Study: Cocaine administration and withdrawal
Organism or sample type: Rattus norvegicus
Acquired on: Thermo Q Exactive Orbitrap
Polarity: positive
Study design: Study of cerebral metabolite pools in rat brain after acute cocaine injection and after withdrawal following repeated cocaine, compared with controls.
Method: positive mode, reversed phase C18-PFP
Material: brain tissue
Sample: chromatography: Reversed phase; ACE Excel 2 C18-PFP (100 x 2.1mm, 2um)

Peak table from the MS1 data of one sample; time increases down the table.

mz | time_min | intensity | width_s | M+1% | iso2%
355.2 | 5.57 | 3.6e5 | 2 | 23 | -
422.1 | 5.58 | 8.8e5 | 2 | 30 | -
427.4 | 5.58 | 5.9e5 | 2 | 26 | -
296.2 | 5.58 | 2.4e5 | 2 | - | -
360.1 | 5.60 | 1.8e5 | 2 | - | -
456.2 | 5.61 | 1.2e6 | 2 | 27 | 7
461.4 | 5.61 | 3.9e5 | 2 | 30 | -
398.2 | 5.62 | 4.4e5 | 2 | 29 | 7
403.4 | 5.62 | 3.3e5 | 4 | 24 | -
351.3 | 5.63 | 5.0e5 | 2 | 29 | -
346.2 | 5.63 | 4.2e5 | 2 | 26 | -
666.4 | 5.64 | 5.8e6 | 2 | 39 | 9
671.6 | 5.64 | 2.1e6 | 2 | 44 | 9
649.2 | 5.64 | 7.7e5 | 2 | 32 | 12
665.8 | 5.64 | 3.3e5 | 3 | - | -
348.1 | 5.66 | 6.0e5 | 2 | 32 | 5
305.3 | 5.66 | 5.2e5 | 2 | 23 | -
327.3 | 5.66 | 5.2e5 | 2 | 25 | -
353.4 | 5.66 | 4.5e5 | 2 | 25 | -
322.2 | 5.67 | 6.1e5 | 2 | 25 | -
734.6 | 5.69 | 6.7e6 | 2 | 32 | 5
374.1 | 5.69 | 6.5e6 | 2 | 21 | 4
379.3 | 5.69 | 2.3e6 | 2 | 21 | 4
357.2 | 5.69 | 1.4e6 | 2 | 22 | 5
733.5 | 5.70 | 3.7e5 | 2 | - | -
348.2 | 5.71 | 5.6e5 | 2 | 33 | -
353.3 | 5.71 | 4.5e5 | 2 | 25 | -
331.3 | 5.71 | 2.7e5 | 2 | 25 | -
298.2 | 5.72 | 2.0e5 | 3 | - | -
378.3 | 5.73 | 4.5e5 | 2 | - | -
738.4 | 5.74 | 1.9e6 | 2 | 38 | 12
743.7 | 5.74 | 2.7e5 | 2 | - | -
300.2 | 5.77 | 2.0e5 | 2 | - | -
160.9 | 5.78 | 1.9e5 | 18 | - | -
610.2 | 5.82 | 2.4e5 | 5 | 53 | -
598.6 | 5.82 | 2.1e5 | 2 | 26 | -
810.4 | 5.83 | 4.3e5 | 2 | 44 | 14
414.4 | 5.83 | 2.3e5 | 2 | 18 | 14
608.4 | 5.86 | 2.1e5 | 7 | - | -
391.0 | 5.86 | 7.4e5 | 2 | 23 | 21
413.4 | 5.86 | 3.5e5 | 2 | - | -
381.4 | 5.87 | 9.3e5 | 2 | 26 | 7
376.1 | 5.88 | 1.8e6 | 2 | 21 | -
738.8 | 5.88 | 1.5e6 | 1 | 29 | -
388.0 | 5.88 | 4.7e5 | 2 | 21 | -
359.2 | 5.88 | 4.6e5 | 2 | 18 | 6
375.5 | 5.88 | 1.8e5 | 2 | - | -
411.2 | 5.95 | 4.9e5 | 3 | - | -
417.4 | 5.95 | 4.4e5 | 3 | 31 | 6
453.9 | 5.95 | 3.1e5 | 3 | 34 | -
805.2 | 5.96 | 1.7e7 | 3 | - | -
811.0 | 5.96 | 8.2e6 | 2 | 49 | 13
807.0 | 5.96 | 3.2e6 | 3 | 36 | -
810.1 | 5.96 | 9.8e5 | 3 | - | -
411.7 | 5.96 | 5.1e5 | 3 | 27 | -
153.2 | 5.96 | 4.6e5 | 2 | 8 | -
265.0 | 5.96 | 3.5e5 | 2 | 16 | -
620.6 | 5.96 | 2.7e5 | 2 | 50 | -
604.4 | 5.96 | 1.9e5 | 2 | - | -
395.1 | 5.96 | 9.0e6 | 2 | 26 | 4
623.6 | 5.96 | 3.1e6 | 2 | 51 | -
624.4 | 5.96 | 1.8e6 | 3 | - | -
625.5 | 5.96 | 1.4e6 | 2 | 20 | -
185.1 | 5.96 | 3.0e5 | 3 | - | -
619.6 | 5.96 | 2.7e5 | 2 | - | -
622.7 | 5.96 | 2.5e5 | 2 | - | -
819.4 | 5.96 | 2.5e5 | 3 | 47 | 8
802.4 | 5.96 | 2.3e5 | 3 | - | -
426.3 | 5.97 | 2.2e5 | 2 | - | -
410.5 | 5.97 | 2.1e5 | 3 | - | -
896.7 | 5.97 | 2.1e5 | 2 | - | -
503.2 | 5.98 | 2.3e5 | 2 | 38 | -
173.0 | 6.00 | 8.8e5 | 3 | - | -
204.7 | 6.00 | 6.7e5 | 3 | - | -
174.9 | 6.00 | 5.3e5 | 3 | - | -
326.7 | 6.00 | 3.6e5 | 2 | - | -
328.8 | 6.00 | 3.5e5 | 3 | - | -
330.7 | 6.00 | 3.4e5 | 2 | 29 | -
177.0 | 6.00 | 3.0e5 | 3 | 6 | -
206.7 | 6.00 | 5.0e5 | 2 | 23 | -
208.7 | 6.00 | 2.8e5 | 3 | 12 | -
160.9 | 6.00 | 2.5e5 | 3 | - | -
204.1 | 6.00 | 2.1e5 | 2 | - | -
330.0 | 6.00 | 1.8e5 | 3 | - | -
256.8 | 6.00 | 1.7e5 | 2 | 15 | 15
608.3 | 6.11 | 1.9e5 | 16 | 54 | -
338.3 | 6.13 | 1.8e5 | 3 | 23 | -
282.7 | 6.21 | 1.9e5 | 16 | 12 | -
638.2 | 6.21 | 2.6e5 | 4 | 46 | 19
87.2 | 6.24 | 4.3e5 | 3 | - | -
139.1 | 6.24 | 2.6e5 | 6 | - | -
181.0 | 6.26 | 3.9e5 | 25 | - | -
204.8 | 6.26 | 2.2e5 | 3 | - | -
145.1 | 6.27 | 5.1e5 | 9 | 14 | -
125.1 | 6.28 | 2.3e5 | 9 | - | -
182.0 | 6.28 | 2.6e5 | 5 | 20 | -
180.3 | 6.29 | 1.9e5 | 17 | - | -
195.2 | 6.30 | 2.1e5 | 19 | - | -
195.8 | 6.30 | 9.0e5 | 11 | 17 | -
96.9 | 6.33 | 5.8e5 | 9 | 5 | -
